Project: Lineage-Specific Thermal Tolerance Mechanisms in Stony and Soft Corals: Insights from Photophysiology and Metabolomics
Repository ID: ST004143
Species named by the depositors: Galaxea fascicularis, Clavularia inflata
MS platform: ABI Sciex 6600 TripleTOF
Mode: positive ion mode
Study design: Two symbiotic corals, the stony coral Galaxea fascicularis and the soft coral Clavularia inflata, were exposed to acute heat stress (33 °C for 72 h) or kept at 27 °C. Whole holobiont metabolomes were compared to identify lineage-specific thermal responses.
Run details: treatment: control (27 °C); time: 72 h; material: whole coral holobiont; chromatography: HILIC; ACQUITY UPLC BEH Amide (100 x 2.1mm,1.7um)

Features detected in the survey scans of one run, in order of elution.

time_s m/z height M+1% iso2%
144 636.497 4.5e6 51 -
144 799.593 3.4e6 - -
144 284.295 3.1e6 - -
144 611.507 2.5e6 - -
144 375.260 2.1e6 - -
144 876.727 1.8e6 - -
144 739.626 1.5e6 - -
144 786.587 1.2e7 53 27
144 88.954 9.3e6 - -
144 302.305 8.2e6 33 -
144 576.389 4.1e6 - -
144 763.626 1.9e6 - -
144 176.093 1.6e6 - -
145 754.566 5.1e6 46 -
145 468.379 5.0e6 - -
145 772.613 3.1e6 44 -
145 513.345 3.0e6 - -
145 441.368 2.6e6 - -
145 446.347 1.9e6 - -
145 132.102 1.2e6 - -
145 90.067 1.1e6 - -
146 598.504 7.8e6 42 -
146 334.295 4.7e6 - -
146 624.439 4.1e6 - -
146 613.554 2.3e6 - -
146 938.588 2.1e6 - -
146 762.585 1.6e6 - -
146 311.258 1.0e6 - -
146 844.604 1.5e7 52 20
146 862.570 3.5e6 - -
146 351.301 3.5e6 - -
146 766.535 2.6e6 - -
146 389.192 2.4e6 - -
146 752.675 2.4e6 - -
146 766.691 2.1e6 - -
146 889.598 2.0e6 - -
146 888.597 2.0e6 - -
146 230.140 1.4e6 - -
147 832.592 1.0e7 54 56
147 409.342 2.6e6 - -
147 830.585 2.2e6 84 -
147 549.219 1.8e6 - -
147 864.571 1.8e6 - -
147 706.561 1.5e6 - -
147 726.619 1.5e6 - -
147 341.134 1.3e6 - -
148 156.150 1.2e7 - -
148 738.660 8.5e6 49 -
148 786.661 7.1e6 47 -
148 784.648 7.0e6 55 -
148 772.649 3.5e6 76 -
148 388.296 3.0e6 - -
148 74.287 2.5e6 - -
148 774.663 2.4e6 64 -
148 88.112 2.2e6 - -
148 378.129 1.8e6 - -
148 155.081 1.7e6 - -
148 602.478 1.7e6 - -
148 464.337 1.6e6 - -
148 512.188 1.4e6 - -
148 580.436 1.2e6 - -
148 557.356 5.9e6 - -
148 750.537 5.5e6 - -
148 440.349 5.1e6 - -
148 552.341 4.9e6 - -
148 413.338 3.0e6 - -
148 90.291 2.3e6 - -
148 81.402 1.9e6 - -
148 990.578 1.3e6 - -
148 363.217 1.1e6 - -
149 746.629 1.5e7 50 -
149 756.613 1.4e7 54 -
149 448.342 1.1e7 32 -
149 806.630 5.9e6 55 -
149 799.602 5.0e6 - -
149 472.193 4.4e6 - -
149 892.631 3.8e6 - -
149 136.062 2.9e6 - -
149 956.542 2.6e6 - -
149 128.143 2.5e6 - -
149 612.470 1.6e6 - -
149 805.618 1.5e6 - -
149 392.279 1.5e6 - -
150 778.596 1.2e7 48 -
150 729.585 1.1e7 - -
150 780.614 9.1e6 58 -
150 356.145 6.6e6 - -
150 78.287 4.5e6 - -
150 668.549 4.5e6 - -
150 770.632 3.7e6 46 -
150 748.646 2.9e6 - -
150 78.399 2.2e6 - -
150 81.178 2.1e6 - -
150 804.330 1.7e6 - -
150 992.593 1.7e6 - -
150 159.067 1.6e6 - -
150 198.124 1.6e6 - -
150 225.123 1.2e6 - -
150 752.584 1.4e7 55 -
150 754.598 8.3e6 45 -
150 74.287 5.2e6 - -
150 446.326 3.3e6 - -
150 790.617 2.9e6 - -
150 252.109 2.7e6 - -
150 850.592 2.7e6 59 -
150 223.108 2.4e6 - -
150 756.449 1.9e6 - -
150 966.577 1.5e6 - -
151 268.300 1.1e7 17 -
151 774.567 8.8e6 53 -
151 750.568 7.8e6 49 -
151 868.678 4.7e6 51 -
151 860.599 4.6e6 66 -
151 76.954 2.8e6 - -
151 416.203 2.7e6 - -
151 92.068 2.0e6 - -
151 750.659 1.9e6 - -
151 79.621 1.7e6 - -
151 77.065 1.3e6 - -
151 267.211 1.1e6 - -
152 513.330 1.2e7 - -
152 814.592 9.5e6 52 -
152 540.219 7.7e6 - -
152 840.648 6.9e6 52 -
152 774.623 6.4e6 59 -
152 740.582 5.9e6 53 -
152 380.279 3.6e6 - -
152 784.546 3.6e6 56 -
152 78.063 2.6e6 - -
152 910.640 2.2e6 - -
152 608.188 1.9e6 - -
152 748.550 1.8e6 - -
152 141.139 1.7e6 - -
152 720.613 1.5e7 48 -
152 230.248 1.2e7 - -
152 734.628 1.2e7 47 -
152 742.598 8.5e6 64 -
152 736.644 8.0e6 42 -
152 746.592 7.8e6 - -
152 72.730 6.6e6 - -
152 74.063 5.7e6 - -
152 75.844 5.3e6 - -
152 77.178 3.3e6 - -
152 738.568 2.5e6 - -
152 722.535 2.4e6 - -
152 762.586 2.2e6 70 -
152 854.662 1.8e6 - -
152 78.511 1.6e6 - -
152 637.474 1.5e6 - -
153 724.644 9.7e6 51 -
153 723.633 8.6e6 - -
153 302.305 6.8e6 - -
153 75.620 5.5e6 - -
153 77.402 4.6e6 - -
153 75.956 3.8e6 - -
153 953.524 3.2e6 - -
153 75.508 2.4e6 - -
153 78.959 2.2e6 - -
153 77.289 1.7e6 - -
153 75.173 1.5e6 - -
153 76.730 1.4e6 - -
154 662.536 1.5e7 42 -
154 71.172 7.5e6 - -
154 72.506 5.4e6 - -
154 75.397 5.1e6 - -
154 724.550 4.7e6 51 -
154 73.839 2.9e6 - -
154 74.175 2.9e6 - -
154 75.732 2.3e6 - -
154 77.513 2.0e6 - -
154 737.574 1.8e6 - -
154 78.735 1.7e6 - -
154 803.658 1.7e6 - -
154 73.951 1.4e6 - -
154 611.201 1.1e6 - -
154 75.844 1.4e7 - -
154 499.314 9.9e6 - -
154 142.097 7.5e6 - -
154 75.956 6.4e6 - -
154 115.123 4.5e6 - -
154 160.045 2.5e6 - -
154 788.639 2.0e6 - -
154 116.071 1.7e6 - -
155 686.536 8.0e6 43 -
155 74.399 7.0e6 - -
155 71.284 4.7e6 - -
155 72.282 3.9e6 - -
155 102.128 3.2e6 - -
155 402.187 2.3e6 - -
155 693.550 2.2e6 - -
155 72.393 1.8e6 - -
155 74.510 1.6e6 - -
155 631.491 1.5e6 - -
155 713.640 1.3e6 - -
155 712.550 1.3e7 46 -
155 70.949 6.0e6 - -
155 684.521 4.5e6 43 -
155 98.975 4.2e6 - -
155 72.617 3.6e6 - -
155 287.163 2.7e6 - -
155 722.490 2.4e6 - -
155 144.032 2.1e6 - -
155 143.036 2.1e6 - -
155 792.254 1.6e6 - -
155 678.530 1.6e6 - -
155 70.724 1.5e6 - -
155 78.175 1.2e6 - -
156 218.046 1.5e7 - -
156 72.841 1.1e7 - -
156 206.046 1.0e7 - -
156 299.163 1.0e7 - -
156 72.506 8.6e6 - -
156 688.493 7.7e6 39 -
156 672.520 5.7e6 47 -
156 660.522 5.2e6 52 -
156 98.096 5.0e6 - -
156 790.656 5.0e6 40 -
156 634.504 4.8e6 38 -
156 401.102 4.5e6 - -
156 235.092 4.0e6 - -
156 596.159 3.2e6 - -
156 584.160 3.1e6 - -
156 222.020 2.8e6 - -
156 72.953 2.5e6 - -
156 846.614 2.2e6 - -
156 201.087 1.9e6 - -
156 125.025 1.4e6 - -
157 181.028 1.2e7 - -
157 311.163 8.5e6 - -
157 71.284 7.3e6 - -
157 124.024 7.2e6 - -
157 183.061 7.0e6 - -
157 234.020 3.6e6 - -
157 804.670 3.1e6 - -
157 768.634 2.9e6 47 -
157 804.254 2.8e6 - -
157 620.489 2.7e6 - -
157 413.102 2.0e6 - -
157 282.013 1.7e6 - -
157 121.076 1.5e6 - -
158 610.504 1.4e7 36 -
158 142.035 9.5e6 - -
158 70.949 8.4e6 - -
158 158.012 4.5e6 - -
158 802.654 3.5e6 - -
158 740.602 3.1e6 - -
158 800.642 2.2e6 - -
158 74.949 1.5e6 - -
158 71.395 1.5e6 - -
158 118.086 1.1e6 - -
158 458.177 5.3e6 - -
158 1002.617 4.9e6 65 35
158 661.483 4.8e6 59 -
158 356.144 4.0e6 - -
158 71.060 3.5e6 - -
158 385.274 2.8e6 - -
158 378.130 2.8e6 - -
158 663.498 2.3e6 - -
158 748.571 1.6e6 - -
158 85.051 1.3e6 - -
159 844.605 1.2e7 53 -
159 177.112 9.6e6 - -
159 265.165 9.2e6 - -
159 89.060 4.7e6 - -
159 133.086 4.3e6 - -
159 662.418 3.4e6 - -
159 760.608 3.1e6 54 -
159 647.468 2.5e6 - -
159 773.612 2.4e6 - -
159 596.488 2.2e6 - -
159 345.242 1.8e6 - -
159 157.101 1.2e6 - -
159 762.624 1.1e7 58 20
159 738.624 6.9e6 53 -
159 988.599 4.7e6 64 -
159 686.475 4.6e6 - -
159 239.179 3.7e6 - -
159 608.467 3.4e6 - -
159 712.571 3.3e6 73 -
159 615.441 3.0e6 - -
159 995.513 2.6e6 - -
159 392.313 2.5e6 - -
159 70.384 2.4e6 - -
159 830.590 2.3e6 - -
159 734.556 2.2e6 - -
159 108.288 1.8e6 - -
159 766.655 1.1e6 - -
160 617.456 5.3e6 41 -
160 267.211 4.7e6 - -
160 747.596 4.5e6 - -
160 990.614 3.8e6 - -
160 752.639 3.5e6 67 -
160 582.451 3.2e6 - -
160 730.562 2.5e6 - -
160 201.164 2.4e6 - -
160 842.589 2.3e6 - -
160 108.512 2.0e6 - -
160 361.274 2.0e6 - -
160 183.117 1.8e6 - -
160 660.461 1.5e6 - -
160 187.148 1.4e6 - -
160 70.719 1.4e6 - -
160 375.176 1.2e6 - -
161 734.593 1.5e7 42 -
161 132.102 1.1e7 - -
161 732.577 1.0e7 45 -
161 101.107 8.7e6 - -
161 285.221 7.3e6 - -
161 580.436 5.8e6 - -
161 257.190 4.7e6 - -
161 309.242 4.1e6 - -
161 464.337 4.0e6 30 -
161 744.578 3.3e6 49 -
161 621.452 3.2e6 - -
161 91.054 3.2e6 - -
161 161.132 3.1e6 - -
161 171.117 3.1e6 - -
161 997.527 3.1e6 - -
161 742.563 3.0e6 - -
161 702.470 2.5e6 - -
161 185.132 2.5e6 - -
161 173.132 2.4e6 - -
161 175.148 2.4e6 - -
161 493.280 2.3e6 - -
161 754.655 2.2e6 - -
161 790.618 2.0e6 55 -
161 495.294 1.6e6 - -
161 323.087 1.5e6 - -
161 215.179 1.5e6 - -
161 118.065 1.5e6 - -
161 168.081 1.5e6 - -
161 344.145 1.5e6 - -
161 349.237 1.4e6 - -
161 724.608 1.3e7 46 -
161 718.562 8.3e6 48 -
161 259.206 8.2e6 20 -
161 369.129 7.9e6 - -
161 726.623 7.6e6 56 -
161 241.195 6.7e6 28 -
161 736.608 6.5e6 48 -
161 962.584 5.8e6 51 -
161 539.289 5.6e6 - -
161 325.139 5.2e6 - -
161 574.326 3.6e6 - -
161 740.639 3.2e6 46 -
161 356.134 3.2e6 - -
161 279.098 3.1e6 - -
161 589.426 3.0e6 - -
161 587.229 3.0e6 - -
161 706.525 2.5e6 - -
161 245.113 2.4e6 - -
161 716.548 2.3e6 - -
161 584.492 1.8e6 - -
161 423.137 1.6e6 - -
161 80.064 1.4e6 - -
161 265.119 1.2e6 - -
162 953.523 1.5e7 52 -
162 313.274 1.2e7 23 -
162 613.482 1.1e7 37 -
162 680.546 9.7e6 40 -
162 337.274 8.0e6 25 -
162 591.441 7.5e6 34 -
162 712.607 7.4e6 43 -
162 706.562 5.7e6 52 -
162 579.281 5.3e6 - -
162 964.599 5.0e6 48 -
162 692.547 4.1e6 - -
162 971.511 3.3e6 - -
162 351.253 3.1e6 - -
162 762.587 2.9e6 - -
162 704.546 2.8e6 44 -
162 593.456 2.8e6 - -
162 684.541 2.4e6 - -
162 297.144 2.2e6 - -
162 307.227 2.2e6 - -
162 105.621 2.1e6 - -
162 159.117 1.9e6 - -
162 277.227 1.8e6 - -
162 714.531 1.6e6 - -
163 609.198 1.5e7 54 20
163 666.531 1.1e7 48 -
163 518.421 1.1e7 45 -
163 650.225 7.3e6 43 27
163 318.300 6.6e6 22 -
163 615.498 4.2e6 35 -
163 379.209 3.7e6 - -
163 82.065 3.4e6 - -
163 585.451 3.4e6 46 -
163 591.187 3.2e6 - -
163 930.613 2.9e6 - -
163 690.369 2.5e6 - -
163 378.321 2.3e6 - -
163 961.582 1.8e6 - -
163 688.354 1.7e6 - -
163 162.077 1.5e6 - -
163 225.113 1.5e6 - -
163 652.456 1.4e6 - -
163 494.177 1.3e6 - -
163 77.398 1.3e6 - -
163 934.644 1.2e6 - -
